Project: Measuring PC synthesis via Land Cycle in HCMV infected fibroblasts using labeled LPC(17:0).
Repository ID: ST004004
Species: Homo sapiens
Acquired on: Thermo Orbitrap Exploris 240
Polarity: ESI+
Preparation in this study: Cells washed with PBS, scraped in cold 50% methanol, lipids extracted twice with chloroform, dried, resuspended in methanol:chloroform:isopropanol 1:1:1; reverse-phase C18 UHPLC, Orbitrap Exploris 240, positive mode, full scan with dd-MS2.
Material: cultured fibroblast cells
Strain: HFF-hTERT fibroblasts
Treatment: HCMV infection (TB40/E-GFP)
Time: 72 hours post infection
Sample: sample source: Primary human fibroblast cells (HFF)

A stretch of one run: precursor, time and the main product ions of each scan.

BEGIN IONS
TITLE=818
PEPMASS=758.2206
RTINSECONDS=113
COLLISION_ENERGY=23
149.045 16
202.066 9
221.085 14
225.043 15
226.880 6
239.095 19
281.051 54
295.103 6
299.062 100
341.019 21
355.069 46
359.027 44
415.036 53
429.088 74
503.106 61
691.786 6
758.226 7
END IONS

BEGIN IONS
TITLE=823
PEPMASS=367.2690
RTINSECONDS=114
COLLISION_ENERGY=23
75.061 6
87.985 7
160.043 25
202.089 13
217.064 7
228.969 20
253.236 7
301.736 7
310.198 7
311.204 20
335.106 9
367.268 100
END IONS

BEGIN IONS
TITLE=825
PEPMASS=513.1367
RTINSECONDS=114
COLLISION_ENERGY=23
98.095 8
162.884 7
197.860 7
212.931 7
228.970 11
240.059 7
286.255 7
390.767 8
513.138 100
END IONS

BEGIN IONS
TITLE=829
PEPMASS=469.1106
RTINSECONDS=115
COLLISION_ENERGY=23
62.037 2
69.049 2
228.960 3
228.971 3
364.161 2
469.110 100
END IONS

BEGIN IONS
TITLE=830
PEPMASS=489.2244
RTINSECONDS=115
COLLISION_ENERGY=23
56.036 2
60.068 2
74.075 2
79.885 2
202.066 3
211.102 2
269.296 2
280.159 1
442.427 2
479.109 2
489.224 100
END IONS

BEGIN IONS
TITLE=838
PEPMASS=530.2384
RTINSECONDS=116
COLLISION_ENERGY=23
128.156 78
139.894 100
224.152 95
245.932 79
END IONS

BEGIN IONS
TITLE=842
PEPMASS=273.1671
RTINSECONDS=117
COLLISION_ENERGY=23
62.982 1
228.959 1
228.974 1
273.167 100
END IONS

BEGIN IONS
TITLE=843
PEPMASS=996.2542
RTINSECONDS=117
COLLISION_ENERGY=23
142.044 8
149.024 17
193.049 100
237.076 61
338.058 8
385.092 94
425.519 10
429.118 69
484.801 9
510.905 8
577.133 100
621.159 48
764.509 9
769.174 82
808.721 8
813.203 43
917.190 16
961.217 75
END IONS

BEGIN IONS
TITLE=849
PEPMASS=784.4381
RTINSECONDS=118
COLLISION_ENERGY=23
228.956 18
228.970 31
256.821 37
258.819 26
316.778 19
372.738 24
374.736 42
430.696 56
432.693 100
434.689 83
436.689 17
488.656 19
490.653 94
548.611 71
550.607 90
552.606 22
608.566 35
610.558 18
END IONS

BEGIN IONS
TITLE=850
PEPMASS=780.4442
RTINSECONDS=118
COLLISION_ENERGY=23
202.089 10
254.824 19
256.821 16
314.780 12
370.742 14
372.738 27
428.700 32
430.697 100
432.693 39
486.657 9
488.655 68
490.651 41
544.618 10
546.615 50
548.611 45
604.573 14
606.568 32
664.527 12
END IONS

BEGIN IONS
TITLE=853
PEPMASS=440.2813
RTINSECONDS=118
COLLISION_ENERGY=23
149.060 3
219.175 2
228.959 3
228.972 3
310.132 3
311.130 100
440.281 11
END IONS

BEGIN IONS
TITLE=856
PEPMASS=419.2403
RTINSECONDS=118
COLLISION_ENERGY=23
419.240 100
END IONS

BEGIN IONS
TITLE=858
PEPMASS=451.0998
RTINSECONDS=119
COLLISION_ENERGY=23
451.100 100
END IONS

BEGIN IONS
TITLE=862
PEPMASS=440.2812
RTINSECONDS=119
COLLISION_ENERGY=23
92.956 7
306.160 9
311.129 67
312.133 100
426.905 7
END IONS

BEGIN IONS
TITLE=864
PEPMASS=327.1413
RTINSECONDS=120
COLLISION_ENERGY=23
271.079 2
327.141 100
END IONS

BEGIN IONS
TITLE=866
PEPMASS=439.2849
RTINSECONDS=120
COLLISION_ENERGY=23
149.060 7
187.810 5
207.099 4
228.959 8
228.971 6
246.273 4
269.028 5
283.207 5
310.133 100
311.130 16
360.166 5
424.951 5
439.285 13
END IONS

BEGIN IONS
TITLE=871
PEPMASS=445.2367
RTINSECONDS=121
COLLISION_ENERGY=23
63.079 1
72.952 1
80.948 1
228.964 2
241.780 1
356.354 1
445.236 100
END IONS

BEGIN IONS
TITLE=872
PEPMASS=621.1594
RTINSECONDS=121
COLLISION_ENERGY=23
149.023 3
193.050 13
228.965 1
237.076 1
577.133 9
621.159 100
END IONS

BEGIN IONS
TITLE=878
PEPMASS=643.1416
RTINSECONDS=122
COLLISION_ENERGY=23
228.960 3
294.755 1
302.314 1
305.691 1
643.141 100
END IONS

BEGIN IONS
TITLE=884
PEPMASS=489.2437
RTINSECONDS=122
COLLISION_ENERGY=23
67.900 3
104.062 2
202.066 4
228.967 5
254.824 4
256.820 3
290.273 2
400.985 2
481.276 2
489.247 100
END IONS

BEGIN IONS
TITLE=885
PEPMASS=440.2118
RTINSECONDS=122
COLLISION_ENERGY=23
228.968 3
311.129 100
440.212 95
END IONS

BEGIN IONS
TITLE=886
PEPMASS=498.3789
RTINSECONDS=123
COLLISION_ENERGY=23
66.074 52
71.047 46
88.019 46
135.066 46
158.082 59
202.089 100
223.011 51
358.132 51
END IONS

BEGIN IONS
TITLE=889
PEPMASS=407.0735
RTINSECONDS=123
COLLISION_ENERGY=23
228.969 1
407.073 100
END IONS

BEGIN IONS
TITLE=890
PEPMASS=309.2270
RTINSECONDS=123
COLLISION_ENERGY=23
54.915 25
80.948 32
107.049 57
174.058 100
211.876 23
219.009 23
228.960 25
241.208 25
END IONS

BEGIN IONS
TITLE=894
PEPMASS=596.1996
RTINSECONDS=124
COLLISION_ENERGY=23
68.929 1
90.019 1
123.908 1
228.967 2
272.245 1
579.141 4
596.199 100
END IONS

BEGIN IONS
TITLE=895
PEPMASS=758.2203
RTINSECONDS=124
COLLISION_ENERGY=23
149.045 20
221.084 19
225.044 15
239.095 20
246.915 7
281.051 65
295.104 12
299.062 100
341.018 18
345.078 6
355.070 46
359.028 35
399.720 7
415.037 56
429.088 73
451.345 7
503.108 69
663.868 7
END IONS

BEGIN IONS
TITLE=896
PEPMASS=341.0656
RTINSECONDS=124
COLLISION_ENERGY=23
62.982 3
82.073 2
132.115 2
134.060 2
148.925 2
149.023 4
170.811 2
173.096 5
193.049 36
228.957 3
228.970 5
313.070 5
335.265 2
341.065 100
END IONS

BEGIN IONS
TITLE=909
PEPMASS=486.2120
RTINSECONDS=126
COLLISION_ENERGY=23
55.011 35
58.046 34
73.936 34
102.128 37
133.027 35
158.949 43
194.197 36
228.966 100
END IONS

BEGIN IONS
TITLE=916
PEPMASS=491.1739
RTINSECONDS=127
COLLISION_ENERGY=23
168.145 100
228.966 96
287.990 98
END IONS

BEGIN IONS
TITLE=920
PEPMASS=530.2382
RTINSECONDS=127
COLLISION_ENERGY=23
179.059 88
226.998 72
228.969 100
234.269 73
316.226 83
323.174 82
410.309 79
460.183 74
END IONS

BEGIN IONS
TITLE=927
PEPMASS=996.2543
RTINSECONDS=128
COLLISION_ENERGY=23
127.026 12
156.132 11
193.050 100
221.012 11
228.968 18
237.075 63
385.091 76
429.117 33
495.053 11
577.130 52
599.113 56
600.123 21
621.160 40
769.174 81
813.204 34
924.135 12
949.951 14
961.216 74
END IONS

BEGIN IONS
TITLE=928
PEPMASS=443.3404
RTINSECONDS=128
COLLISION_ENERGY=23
79.052 99
173.824 100
243.809 100
290.169 96
306.940 98
END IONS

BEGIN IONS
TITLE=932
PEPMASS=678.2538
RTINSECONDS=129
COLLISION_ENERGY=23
78.472 91
136.448 95
208.443 82
210.924 91
253.729 92
482.355 100
END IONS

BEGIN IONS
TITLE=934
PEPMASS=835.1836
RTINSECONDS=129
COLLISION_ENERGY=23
150.983 20
185.141 20
282.961 18
321.075 24
356.071 25
599.115 100
600.118 22
END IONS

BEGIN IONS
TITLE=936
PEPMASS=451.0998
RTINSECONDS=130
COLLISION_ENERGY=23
451.100 100
END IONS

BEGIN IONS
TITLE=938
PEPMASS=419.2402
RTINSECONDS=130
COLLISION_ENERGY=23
419.240 100
END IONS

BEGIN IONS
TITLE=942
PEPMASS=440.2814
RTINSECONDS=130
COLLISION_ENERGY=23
134.876 2
228.969 2
310.134 2
311.130 100
434.674 2
440.277 13
END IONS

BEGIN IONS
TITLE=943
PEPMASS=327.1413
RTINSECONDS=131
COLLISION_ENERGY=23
271.078 2
327.141 100
END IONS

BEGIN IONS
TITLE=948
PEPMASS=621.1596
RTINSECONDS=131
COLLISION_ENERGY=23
149.023 2
193.050 9
237.076 2
577.133 14
621.159 100
END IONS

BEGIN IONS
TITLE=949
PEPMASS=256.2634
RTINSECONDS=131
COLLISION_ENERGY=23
228.959 1
256.263 100
END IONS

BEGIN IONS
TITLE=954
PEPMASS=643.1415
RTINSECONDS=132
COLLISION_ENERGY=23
643.141 100
END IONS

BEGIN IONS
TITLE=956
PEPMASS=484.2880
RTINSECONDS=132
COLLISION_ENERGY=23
54.024 9
59.049 26
65.065 10
73.970 11
202.089 17
222.953 10
228.960 13
228.972 13
310.757 9
315.093 9
337.126 100
355.136 55
END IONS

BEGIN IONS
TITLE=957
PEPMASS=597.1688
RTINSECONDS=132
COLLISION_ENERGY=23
77.949 8
80.114 8
93.935 9
94.112 9
116.109 11
155.023 9
177.814 8
187.864 9
228.963 25
260.924 8
288.954 9
461.183 9
500.713 9
580.142 100
END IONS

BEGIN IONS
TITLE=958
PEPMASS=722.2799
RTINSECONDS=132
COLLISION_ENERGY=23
92.881 90
107.874 89
115.866 83
131.154 80
135.055 83
438.044 81
553.090 94
600.123 100
624.504 89
637.683 82
END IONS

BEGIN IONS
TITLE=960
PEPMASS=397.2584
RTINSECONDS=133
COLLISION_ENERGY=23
84.901 55
116.930 56
228.969 100
229.944 65
323.966 66
END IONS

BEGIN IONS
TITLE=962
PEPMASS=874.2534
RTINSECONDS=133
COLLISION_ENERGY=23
193.050 6
202.089 4
228.962 4
228.974 2
237.076 4
385.092 2
599.113 5
813.202 4
857.227 100
858.230 8
END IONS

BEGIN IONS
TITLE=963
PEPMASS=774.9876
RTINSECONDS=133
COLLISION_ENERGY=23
82.945 26
124.914 17
202.019 16
202.089 31
218.091 17
223.861 22
228.966 51
362.323 17
599.118 100
END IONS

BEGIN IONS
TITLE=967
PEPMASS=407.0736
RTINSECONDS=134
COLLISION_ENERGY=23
228.962 1
407.073 100
END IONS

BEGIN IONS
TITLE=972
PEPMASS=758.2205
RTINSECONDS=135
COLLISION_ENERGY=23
149.045 10
162.851 6
167.056 11
221.085 19
225.042 11
239.095 26
281.051 36
295.104 9
299.061 100
341.018 13
355.070 44
359.028 30
415.036 48
429.088 67
475.001 7
494.254 5
503.107 56
758.226 7
END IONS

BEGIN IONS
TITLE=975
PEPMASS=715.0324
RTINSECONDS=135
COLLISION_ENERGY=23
80.022 38
103.885 40
202.089 63
228.967 100
229.979 38
434.293 34
486.374 38
516.617 39
552.723 41
599.117 41
END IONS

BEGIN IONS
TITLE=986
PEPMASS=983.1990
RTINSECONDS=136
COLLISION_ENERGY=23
204.925 7
228.964 21
238.960 7
349.124 9
382.653 8
399.716 7
407.075 19
583.832 7
584.864 7
584.926 6
599.116 100
600.120 17
620.328 7
626.651 7
687.508 7
849.821 6
END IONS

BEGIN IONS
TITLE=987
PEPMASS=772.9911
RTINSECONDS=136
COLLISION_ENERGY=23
80.948 71
83.888 12
123.001 11
141.943 11
180.092 10
202.066 24
224.118 12
228.971 21
317.933 12
599.116 100
657.073 13
728.357 14
END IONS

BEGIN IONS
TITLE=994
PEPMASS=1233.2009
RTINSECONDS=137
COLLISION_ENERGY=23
128.864 2
193.050 3
237.076 6
238.078 3
385.090 3
429.119 5
430.122 3
599.115 100
600.118 14
605.523 2
621.157 4
657.073 8
780.699 2
814.210 3
927.028 2
1006.245 3
1198.287 3
1218.649 2
END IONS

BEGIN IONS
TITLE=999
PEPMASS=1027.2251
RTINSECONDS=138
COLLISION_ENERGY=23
188.167 11
228.961 20
228.974 16
264.906 11
277.823 11
289.961 10
451.100 35
495.516 12
599.116 100
600.120 38
625.682 12
820.913 13
859.616 19
968.803 12
END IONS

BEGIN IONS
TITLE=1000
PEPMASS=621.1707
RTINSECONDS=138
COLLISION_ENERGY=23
149.023 17
193.049 65
237.076 15
577.133 100
END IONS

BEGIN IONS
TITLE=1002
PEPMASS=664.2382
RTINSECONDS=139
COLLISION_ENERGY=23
87.872 33
128.017 33
183.170 41
193.050 99
205.936 35
222.801 41
224.785 36
228.963 100
237.076 70
264.196 36
577.135 78
612.024 37
621.160 86
END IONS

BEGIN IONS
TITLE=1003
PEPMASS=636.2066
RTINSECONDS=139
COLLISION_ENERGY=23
114.144 50
136.004 64
144.810 55
175.095 59
228.960 100
228.972 63
265.070 52
308.248 55
310.176 50
329.846 60
376.268 62
END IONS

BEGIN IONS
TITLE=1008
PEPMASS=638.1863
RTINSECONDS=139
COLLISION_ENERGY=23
93.911 3
126.138 2
154.060 2
193.050 3
202.089 3
228.957 5
228.971 6
372.313 3
490.544 3
511.787 2
577.135 3
621.159 100
627.284 2
END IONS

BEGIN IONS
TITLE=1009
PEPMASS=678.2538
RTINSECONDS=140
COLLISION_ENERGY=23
91.902 36
102.092 30
102.128 100
144.148 29
174.014 32
181.185 30
187.048 30
228.964 82
389.808 30
442.260 35
END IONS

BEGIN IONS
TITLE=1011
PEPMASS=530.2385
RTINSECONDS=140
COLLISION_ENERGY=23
89.052 36
116.125 37
228.962 100
276.886 30
325.738 28
END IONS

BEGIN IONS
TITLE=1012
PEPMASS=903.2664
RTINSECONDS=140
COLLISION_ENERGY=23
104.992 19
121.107 24
167.968 22
228.972 24
233.774 21
287.819 21
289.054 21
303.256 21
467.835 21
499.670 23
599.116 100
600.125 33
END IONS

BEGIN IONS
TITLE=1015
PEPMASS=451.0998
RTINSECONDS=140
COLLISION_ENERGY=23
228.962 1
451.099 100
END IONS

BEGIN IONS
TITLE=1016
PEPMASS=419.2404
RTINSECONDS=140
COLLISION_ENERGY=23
419.240 100
END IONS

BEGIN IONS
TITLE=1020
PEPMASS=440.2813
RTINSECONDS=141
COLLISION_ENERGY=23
70.035 2
109.067 2
219.174 4
228.962 3
236.967 3
305.309 2
311.129 100
354.927 2
440.279 11
END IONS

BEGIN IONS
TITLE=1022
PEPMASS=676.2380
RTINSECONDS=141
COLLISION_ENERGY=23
117.091 100
118.095 31
175.133 62
176.137 46
228.957 26
228.970 61
233.176 43
313.876 29
451.733 27
END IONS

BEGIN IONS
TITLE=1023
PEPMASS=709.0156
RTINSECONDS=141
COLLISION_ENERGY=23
228.961 3
599.115 100
600.119 5
651.059 14
709.015 33
END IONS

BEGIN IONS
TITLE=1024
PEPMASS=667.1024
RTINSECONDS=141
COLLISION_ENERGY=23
77.906 16
90.977 15
202.902 15
203.973 15
228.966 14
309.775 13
530.547 14
579.140 19
582.868 14
599.118 100
623.163 23
END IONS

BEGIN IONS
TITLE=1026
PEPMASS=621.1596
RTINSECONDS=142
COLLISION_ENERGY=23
149.023 2
193.049 9
237.076 2
577.133 14
621.159 100
END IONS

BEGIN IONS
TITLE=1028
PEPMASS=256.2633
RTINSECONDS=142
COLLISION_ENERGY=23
256.263 100
END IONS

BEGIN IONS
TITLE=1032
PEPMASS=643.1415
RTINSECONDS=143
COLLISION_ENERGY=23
643.141 100
END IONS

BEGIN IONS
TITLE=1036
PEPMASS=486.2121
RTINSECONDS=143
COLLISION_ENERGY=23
69.611 82
71.501 92
77.238 87
228.138 87
337.676 98
337.948 100
END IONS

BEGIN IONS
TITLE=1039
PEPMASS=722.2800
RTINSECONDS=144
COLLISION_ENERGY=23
144.122 18
182.119 18
206.248 20
335.155 23
381.843 22
403.797 22
475.078 20
542.587 18
544.599 19
553.892 19
600.120 100
601.121 23
END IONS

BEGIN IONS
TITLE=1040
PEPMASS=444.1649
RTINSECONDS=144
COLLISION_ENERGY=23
99.006 22
164.856 20
178.097 25
207.956 19
228.965 100
276.772 24
428.982 23
END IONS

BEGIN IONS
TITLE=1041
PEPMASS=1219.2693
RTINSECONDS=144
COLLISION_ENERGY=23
130.111 5
144.977 4
183.037 4
228.960 6
427.363 4
460.986 4
517.394 4
599.116 100
600.120 25
601.123 6
643.141 68
END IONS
